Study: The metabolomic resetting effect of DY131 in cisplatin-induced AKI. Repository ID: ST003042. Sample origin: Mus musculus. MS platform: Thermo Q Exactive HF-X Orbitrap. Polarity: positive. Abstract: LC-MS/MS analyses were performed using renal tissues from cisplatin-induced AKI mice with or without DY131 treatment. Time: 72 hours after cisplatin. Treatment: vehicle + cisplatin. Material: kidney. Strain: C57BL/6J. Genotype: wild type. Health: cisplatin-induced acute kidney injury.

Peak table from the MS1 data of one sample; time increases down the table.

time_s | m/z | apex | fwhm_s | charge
207 | 442.3 | 2.0e5 | 8 | -
207 | 529.3 | 1.6e5 | 4 | -
207 | 386.3 | 1.4e5 | 5 | -
207 | 449.8 | 7.2e4 | 4 | -
207 | 156.1 | 3.2e5 | 5 | -
207 | 194.1 | 1.4e5 | 25 | -
207 | 394.3 | 7.5e4 | 5 | -
208 | 717.6 | 3.4e5 | 4 | 1
208 | 436.4 | 2.7e5 | 5 | -
208 | 715.1 | 1.6e5 | 3 | -
208 | 245.2 | 1.5e5 | 5 | -
208 | 314.1 | 1.4e5 | 4 | -
208 | 80.0 | 4.7e4 | 25 | -
208 | 236.1 | 4.7e4 | 20 | -
209 | 99.0 | 3.9e5 | 19 | -
209 | 741.5 | 3.9e5 | 5 | 1
209 | 391.8 | 3.8e5 | 5 | -
209 | 140.0 | 3.1e5 | 25 | -
209 | 86.1 | 3.1e5 | 25 | -
209 | 722.5 | 3.0e5 | 5 | -
209 | 392.3 | 2.9e5 | 5 | -
209 | 723.0 | 2.2e5 | 4 | -
209 | 390.8 | 1.7e5 | 5 | -
209 | 715.6 | 1.6e5 | 4 | -
209 | 722.0 | 1.5e5 | 5 | -
209 | 714.6 | 1.4e5 | 4 | -
209 | 739.5 | 1.3e5 | 5 | -
209 | 793.6 | 1.2e5 | 15 | -
209 | 256.3 | 1.1e5 | 30 | -
209 | 434.3 | 1.1e5 | 5 | -
209 | 714.1 | 8.1e4 | 4 | -
209 | 118.1 | 7.1e4 | 16 | -
210 | 721.5 | 1.9e5 | 4 | -
210 | 383.8 | 1.4e5 | 4 | -
210 | 252.2 | 4.5e4 | 5 | -
211 | 84.1 | 3.3e5 | 45 | -
211 | 183.0 | 2.8e5 | 5 | -
211 | 199.1 | 1.8e5 | 7 | -
211 | 408.3 | 1.7e5 | 4 | -
211 | 230.1 | 1.2e5 | 6 | -
211 | 126.1 | 1.2e5 | 9 | -
211 | 842.6 | 1.2e5 | 5 | -
211 | 734.6 | 6.9e4 | 9 | -
212 | 286.0 | 2.1e5 | 6 | -
213 | 608.5 | 3.6e5 | 4 | 1
214 | 226.2 | 2.3e5 | 5 | -
214 | 606.4 | 1.6e5 | 4 | -
215 | 115.1 | 2.3e5 | 6 | -
215 | 333.1 | 1.3e5 | 24 | -
216 | 315.1 | 3.1e5 | 7 | -
216 | 911.6 | 2.4e5 | 5 | -
216 | 342.3 | 2.4e5 | 4 | -
216 | 250.1 | 2.1e5 | 6 | -
216 | 323.1 | 1.5e5 | 5 | -
216 | 925.5 | 1.0e5 | 5 | -
217 | 298.1 | 3.3e5 | 8 | -
217 | 120.0 | 3.1e5 | 5 | -
217 | 883.5 | 2.7e5 | 3 | -
217 | 195.1 | 1.6e5 | 4 | -
217 | 122.5 | 1.4e5 | 24 | -
217 | 100.1 | 3.4e5 | 3 | -
217 | 719.6 | 3.1e5 | 5 | -
217 | 385.3 | 2.8e5 | 5 | 1
218 | 494.3 | 3.3e5 | 8 | -
218 | 878.6 | 1.4e5 | 4 | -
219 | 548.4 | 2.9e5 | 10 | -
219 | 834.5 | 2.6e5 | 6 | 1
219 | 604.5 | 2.3e5 | 10 | -
219 | 264.1 | 1.5e5 | 12 | -
219 | 122.5 | 1.5e5 | 10 | -
219 | 231.2 | 1.4e5 | 5 | -
219 | 187.1 | 7.1e4 | 20 | -
220 | 204.1 | 2.4e5 | 5 | -
220 | 840.6 | 1.5e5 | 5 | -
222 | 575.5 | 3.5e5 | 8 | 1
222 | 337.3 | 2.3e5 | 8 | -
222 | 577.5 | 1.4e5 | 8 | -
223 | 313.3 | 1.4e5 | 6 | -
224 | 96.0 | 7.6e4 | 6 | -
225 | 594.3 | 1.6e5 | 4 | -
225 | 314.2 | 8.2e4 | 8 | -
226 | 214.1 | 2.7e5 | 4 | -
226 | 339.3 | 2.6e5 | 5 | -
226 | 760.5 | 2.5e5 | 6 | 1
226 | 762.5 | 1.7e5 | 5 | -
226 | 118.1 | 7.9e4 | 13 | -
226 | 341.3 | 3.7e5 | 5 | 1
227 | 207.1 | 2.1e5 | 3 | -
227 | 240.0 | 7.5e4 | 8 | -
227 | 540.4 | 7.3e4 | 3 | -
227 | 281.1 | 6.3e4 | 6 | -
227 | 200.0 | 5.0e4 | 8 | -
228 | 220.0 | 8.2e4 | 11 | -
228 | 205.1 | 7.2e4 | 8 | -
228 | 236.1 | 5.5e4 | 5 | -
228 | 254.1 | 4.0e4 | 7 | -
229 | 313.3 | 3.1e5 | 5 | -
229 | 195.0 | 4.8e4 | 7 | -
229 | 257.2 | 2.5e4 | 6 | -
230 | 135.6 | 5.3e4 | 6 | -
230 | 212.2 | 3.1e4 | 5 | -
230 | 191.1 | 2.5e4 | 5 | -
231 | 223.1 | 3.2e5 | 8 | -
231 | 464.3 | 3.0e5 | 4 | -
231 | 120.1 | 2.8e5 | 6 | -
231 | 113.1 | 2.3e5 | 11 | -
231 | 792.6 | 2.1e5 | 15 | -
231 | 226.2 | 2.0e5 | 12 | 1
231 | 806.6 | 2.0e5 | 7 | 1
231 | 758.6 | 1.3e5 | 9 | 1
231 | 217.2 | 7.7e4 | 5 | -
231 | 267.1 | 7.5e4 | 4 | -
232 | 158.1 | 3.7e5 | 4 | -
232 | 169.1 | 2.3e5 | 63 | -
232 | 248.2 | 2.3e5 | 5 | -
232 | 310.2 | 1.5e5 | 5 | -
232 | 140.0 | 1.3e5 | 15 | -
232 | 247.1 | 7.0e4 | 9 | -
232 | 140.1 | 6.5e4 | 9 | -
232 | 194.1 | 6.4e4 | 12 | -
232 | 225.0 | 6.0e4 | 9 | -
232 | 96.0 | 5.7e4 | 6 | -
232 | 139.1 | 5.2e4 | 6 | -
232 | 322.2 | 4.8e4 | 8 | -
232 | 173.1 | 2.8e4 | 6 | -
232 | 180.1 | 2.6e4 | 6 | -
233 | 384.3 | 3.0e5 | 3 | -
233 | 108.1 | 1.3e5 | 58 | -
233 | 564.3 | 1.1e5 | 3 | -
233 | 134.0 | 8.5e4 | 6 | -
233 | 783.6 | 6.9e4 | 4 | -
233 | 256.3 | 6.1e4 | 5 | -
233 | 154.0 | 4.8e4 | 8 | -
233 | 81.0 | 4.7e4 | 6 | -
233 | 183.1 | 3.3e4 | 5 | -
233 | 105.1 | 2.6e4 | 5 | -
233 | 150.0 | 2.6e4 | 5 | -
234 | 102.1 | 2.9e5 | 60 | -
234 | 126.1 | 8.6e4 | 13 | -
234 | 237.2 | 4.3e4 | 8 | -
235 | 214.1 | 9.1e4 | 4 | -
236 | 170.1 | 1.4e5 | 6 | -
237 | 422.1 | 1.8e5 | 6 | -
237 | 575.1 | 1.7e5 | 9 | -
237 | 188.1 | 9.1e4 | 7 | -
237 | 556.1 | 2.6e5 | 6 | -
237 | 94.0 | 2.2e5 | 5 | -
237 | 292.1 | 1.8e5 | 11 | -
237 | 498.4 | 1.6e5 | 5 | -
237 | 379.1 | 1.5e5 | 6 | -
237 | 74.8 | 5.2e4 | 6 | -
238 | 377.1 | 1.9e5 | 4 | -
238 | 408.1 | 1.2e5 | 7 | -
239 | 130.1 | 1.1e5 | 6 | -
240 | 332.1 | 3.2e5 | 11 | -
240 | 101.1 | 2.1e5 | 63 | -
241 | 199.1 | 1.1e5 | 5 | -
241 | 252.1 | 1.0e5 | 5 | -
241 | 211.0 | 1.0e5 | 4 | -
241 | 216.1 | 8.4e4 | 9 | -
241 | 90.1 | 5.2e4 | 7 | -
241 | 185.0 | 4.1e4 | 5 | -
242 | 268.1 | 1.2e5 | 28 | -
242 | 288.2 | 6.8e4 | 17 | -
242 | 194.2 | 6.3e4 | 48 | -
242 | 784.5 | 6.0e4 | 16 | -
243 | 176.1 | 1.2e5 | 14 | -
243 | 160.1 | 1.1e5 | 10 | -
244 | 276.1 | 5.4e4 | 7 | -
244 | 225.1 | 4.1e4 | 4 | -
245 | 83.1 | 2.3e5 | 64 | -
245 | 177.1 | 8.4e4 | 28 | -
245 | 153.1 | 8.0e4 | 8 | -
245 | 314.1 | 4.1e4 | 5 | -
245 | 91.1 | 2.6e4 | 7 | -
245 | 419.3 | 2.6e4 | 28 | -
246 | 582.4 | 1.5e5 | 4 | -
246 | 124.1 | 6.4e4 | 46 | -
246 | 256.3 | 5.2e4 | 13 | -
246 | 536.2 | 2.5e4 | 7 | -
247 | 272.1 | 4.2e4 | 28 | -
247 | 209.2 | 2.9e4 | 6 | -
248 | 148.0 | 1.6e5 | 10 | -
248 | 342.2 | 9.2e4 | 4 | -
249 | 100.0 | 3.6e5 | 11 | -
249 | 200.1 | 2.9e5 | 7 | -
249 | 198.1 | 7.7e4 | 7 | -
249 | 162.1 | 2.4e5 | 12 | -
249 | 109.1 | 4.0e4 | 11 | -
249 | 313.1 | 3.6e4 | 42 | -
250 | 332.2 | 2.1e5 | 4 | -
250 | 119.0 | 4.0e4 | 21 | -
250 | 228.2 | 2.6e4 | 38 | -
251 | 190.0 | 3.4e5 | 5 | -
251 | 203.1 | 2.0e5 | 5 | -
251 | 925.5 | 6.7e4 | 6 | 1
251 | 599.5 | 5.8e4 | 3 | -
251 | 252.2 | 5.1e4 | 7 | -
251 | 927.5 | 4.5e4 | 4 | -
251 | 236.1 | 4.4e4 | 27 | -
251 | 283.1 | 4.2e4 | 11 | -
251 | 135.0 | 3.6e4 | 8 | -
251 | 149.1 | 3.0e4 | 11 | -
252 | 806.6 | 1.8e5 | 4 | -
252 | 131.1 | 1.2e5 | 4 | -
252 | 157.1 | 1.1e5 | 23 | -
252 | 115.1 | 4.3e4 | 20 | -
252 | 105.1 | 3.9e4 | 12 | -
252 | 209.1 | 3.8e4 | 6 | -
252 | 328.2 | 3.8e4 | 11 | -
252 | 310.2 | 3.7e4 | 24 | -
252 | 359.1 | 2.5e4 | 11 | -
253 | 456.1 | 3.1e4 | 4 | -
253 | 218.1 | 2.5e4 | 16 | -
253 | 251.0 | 2.1e4 | 16 | -
253 | 242.1 | 1.8e4 | 9 | -
254 | 226.2 | 1.4e5 | 11 | -
255 | 162.1 | 3.2e5 | 6 | -
255 | 514.3 | 1.7e5 | 4 | -
255 | 280.0 | 1.2e5 | 3 | -
255 | 103.1 | 6.4e4 | 21 | -
255 | 309.2 | 2.9e4 | 12 | -
256 | 177.1 | 4.6e4 | 8 | -
256 | 121.1 | 3.7e4 | 4 | -
256 | 82.1 | 1.7e4 | 14 | -
257 | 298.1 | 3.8e5 | 34 | 1
257 | 250.0 | 3.6e5 | 4 | -
257 | 255.0 | 7.2e4 | 4 | -
257 | 265.1 | 5.6e4 | 20 | -
257 | 133.1 | 3.5e4 | 10 | -
257 | 434.2 | 3.4e4 | 5 | -
258 | 162.1 | 3.4e5 | 6 | -
259 | 159.0 | 2.2e5 | 20 | -
259 | 175.0 | 1.1e5 | 20 | -
259 | 230.1 | 5.2e4 | 6 | -
259 | 191.2 | 1.7e4 | 6 | -
260 | 150.1 | 2.9e5 | 5 | -
260 | 184.1 | 2.5e5 | 6 | -
260 | 259.1 | 1.1e5 | 6 | -
260 | 570.3 | 1.1e5 | 5 | -
260 | 225.0 | 6.1e4 | 21 | -
260 | 256.3 | 5.5e4 | 7 | -
261 | 266.1 | 1.6e5 | 9 | -
261 | 415.3 | 1.1e5 | 4 | -
261 | 164.1 | 2.4e4 | 21 | -
262 | 263.1 | 8.5e4 | 6 | -
262 | 479.3 | 3.7e4 | 4 | -
262 | 323.2 | 2.1e4 | 5 | -
262 | 645.3 | 1.5e5 | 5 | -
262 | 197.0 | 3.1e4 | 21 | -
262 | 81.0 | 3.0e4 | 24 | -
263 | 298.1 | 3.4e5 | 27 | -
263 | 162.1 | 2.9e5 | 7 | -
263 | 303.1 | 1.3e5 | 7 | -
263 | 210.1 | 9.0e4 | 6 | 1
263 | 154.0 | 6.5e4 | 38 | -
263 | 215.0 | 5.7e4 | 11 | -
263 | 269.2 | 3.4e4 | 4 | -
263 | 300.1 | 2.3e4 | 9 | -
264 | 638.3 | 2.5e5 | 4 | -
264 | 603.3 | 2.4e5 | 6 | 1
264 | 643.3 | 1.6e5 | 5 | -
264 | 254.1 | 8.3e4 | 6 | -
264 | 659.3 | 8.2e4 | 4 | -
264 | 187.1 | 4.7e4 | 27 | -
264 | 91.1 | 4.2e4 | 8 | -
264 | 209.2 | 4.0e4 | 17 | -
264 | 270.1 | 2.7e4 | 7 | -
265 | 196.0 | 3.6e5 | 27 | -
265 | 214.1 | 1.9e5 | 6 | -
265 | 226.2 | 1.6e5 | 7 | -
265 | 143.1 | 1.3e5 | 20 | -
265 | 117.1 | 1.0e5 | 14 | -
265 | 288.2 | 7.0e4 | 12 | -
265 | 496.3 | 6.9e4 | 7 | -
265 | 295.1 | 6.9e4 | 9 | -
265 | 151.1 | 6.0e4 | 6 | -
265 | 248.1 | 5.4e4 | 13 | -
265 | 784.6 | 5.3e4 | 6 | -
265 | 335.1 | 2.9e4 | 4 | -
265 | 279.2 | 2.9e4 | 12 | -
266 | 88.1 | 3.2e5 | 4 | -
266 | 159.1 | 2.3e5 | 6 | -
266 | 792.6 | 2.1e5 | 8 | 1
266 | 806.6 | 2.1e5 | 8 | 1
266 | 782.6 | 1.3e5 | 8 | -
266 | 110.1 | 1.2e5 | 16 | -
266 | 758.6 | 1.1e5 | 8 | 1
266 | 505.3 | 1.0e5 | 4 | -
266 | 339.3 | 9.6e4 | 6 | -
266 | 818.6 | 5.0e4 | 6 | -
266 | 760.6 | 4.4e4 | 6 | -
266 | 253.0 | 4.3e4 | 11 | -
266 | 786.6 | 3.7e4 | 7 | -
267 | 129.1 | 2.8e5 | 20 | -
267 | 234.0 | 5.8e4 | 5 | -
267 | 256.1 | 5.7e4 | 7 | -
267 | 359.2 | 5.2e4 | 5 | -
267 | 278.1 | 4.2e4 | 4 | -
267 | 619.3 | 4.2e4 | 6 | -
267 | 186.1 | 3.2e4 | 31 | -
268 | 337.3 | 3.3e5 | 5 | -
268 | 304.2 | 3.2e5 | 3 | -
268 | 85.1 | 2.4e5 | 20 | -
268 | 548.3 | 8.1e4 | 4 | -
268 | 204.1 | 6.2e4 | 12 | -
268 | 176.1 | 6.0e4 | 5 | -
268 | 235.0 | 3.8e4 | 13 | -
268 | 250.2 | 1.8e4 | 15 | -
269 | 139.1 | 2.4e5 | 7 | -
269 | 524.3 | 1.2e5 | 4 | -
269 | 173.1 | 6.5e4 | 7 | -
269 | 240.0 | 4.3e4 | 3 | -
269 | 343.1 | 3.3e4 | 16 | -
269 | 262.1 | 2.8e4 | 7 | -
270 | 313.3 | 1.8e5 | 5 | 1
270 | 190.1 | 1.6e5 | 4 | -
270 | 234.0 | 4.6e4 | 7 | -
270 | 164.1 | 2.4e4 | 17 | -
271 | 302.1 | 2.1e5 | 7 | -
271 | 318.1 | 1.2e5 | 7 | -
271 | 627.3 | 7.9e4 | 4 | -
271 | 115.1 | 5.0e4 | 21 | -
271 | 233.1 | 2.6e4 | 10 | -
272 | 498.3 | 2.2e5 | 5 | 1
272 | 603.3 | 1.7e5 | 5 | -
272 | 621.3 | 1.2e5 | 6 | -
272 | 181.2 | 2.6e4 | 7 | -
273 | 260.1 | 2.4e4 | 8 | -
274 | 581.3 | 8.9e4 | 4 | -
274 | 237.2 | 5.7e4 | 38 | -
274 | 236.1 | 3.5e4 | 10 | -
275 | 339.3 | 5.8e4 | 5 | -
275 | 484.3 | 4.0e4 | 4 | -
276 | 238.1 | 8.9e4 | 4 | -
276 | 185.0 | 6.5e4 | 21 | -
276 | 160.1 | 4.6e4 | 5 | -
276 | 302.2 | 3.1e5 | 6 | -
276 | 585.3 | 7.4e4 | 5 | -
276 | 784.6 | 4.2e4 | 6 | -
276 | 189.1 | 4.0e4 | 8 | -
276 | 337.3 | 2.4e4 | 5 | -
276 | 322.2 | 1.6e4 | 5 | -
277 | 182.0 | 1.8e5 | 14 | -
277 | 806.6 | 1.7e5 | 9 | -
277 | 555.3 | 1.2e5 | 4 | -
277 | 313.3 | 9.3e4 | 4 | -
277 | 793.6 | 9.1e4 | 8 | -
277 | 782.6 | 9.0e4 | 9 | -
277 | 573.3 | 8.3e4 | 4 | -
277 | 759.6 | 4.3e4 | 9 | -
277 | 760.6 | 3.6e4 | 9 | -
277 | 536.2 | 2.3e4 | 8 | -
277 | 305.2 | 2.1e4 | 4 | -
277 | 154.1 | 1.8e4 | 7 | -
277 | 197.1 | 1.4e4 | 9 | -
278 | 191.1 | 3.8e5 | 4 | -
278 | 231.1 | 3.7e5 | 7 | -
278 | 90.1 | 2.9e5 | 7 | -
278 | 199.0 | 1.3e5 | 18 | -
278 | 326.2 | 7.7e4 | 5 | -
278 | 198.1 | 3.0e4 | 14 | -
278 | 330.2 | 2.7e4 | 4 | -
278 | 386.1 | 2.5e4 | 8 | -
278 | 258.1 | 1.5e4 | 8 | -
278 | 228.2 | 1.5e4 | 9 | -
279 | 224.1 | 1.4e5 | 9 | -
279 | 168.1 | 6.3e4 | 9 | -
279 | 293.1 | 4.4e4 | 5 | -
280 | 256.1 | 1.6e5 | 5 | -
280 | 148.1 | 7.7e4 | 23 | -
280 | 203.1 | 4.2e4 | 7 | -
280 | 810.6 | 3.9e4 | 12 | -
280 | 219.1 | 3.2e4 | 10 | -
281 | 190.1 | 9.9e4 | 9 | -
282 | 226.2 | 1.4e5 | 17 | -
282 | 623.3 | 2.9e4 | 7 | -
283 | 318.1 | 9.3e4 | 3 | -
283 | 320.2 | 5.1e4 | 8 | -
283 | 294.1 | 4.7e4 | 5 | -
283 | 106.1 | 3.6e4 | 40 | -
283 | 212.2 | 2.5e4 | 7 | -
284 | 107.0 | 1.9e5 | 5 | -
284 | 131.0 | 1.7e5 | 5 | -
284 | 149.1 | 1.6e5 | 6 | -
284 | 399.1 | 8.1e4 | 4 | -
284 | 201.0 | 6.1e4 | 19 | -
284 | 264.1 | 5.7e4 | 13 | -
285 | 158.1 | 3.0e5 | 3 | -
285 | 74.1 | 2.3e5 | 4 | -
285 | 172.1 | 2.3e5 | 6 | -
285 | 163.1 | 1.9e5 | 6 | -
285 | 91.1 | 1.1e5 | 6 | -
285 | 388.0 | 1.1e5 | 4 | -
285 | 275.0 | 8.5e4 | 4 | -
285 | 295.1 | 8.5e4 | 4 | -
285 | 316.0 | 6.8e4 | 4 | -
286 | 146.1 | 1.7e5 | 4 | -
286 | 96.0 | 6.5e4 | 49 | -
287 | 229.2 | 2.8e5 | 4 | -
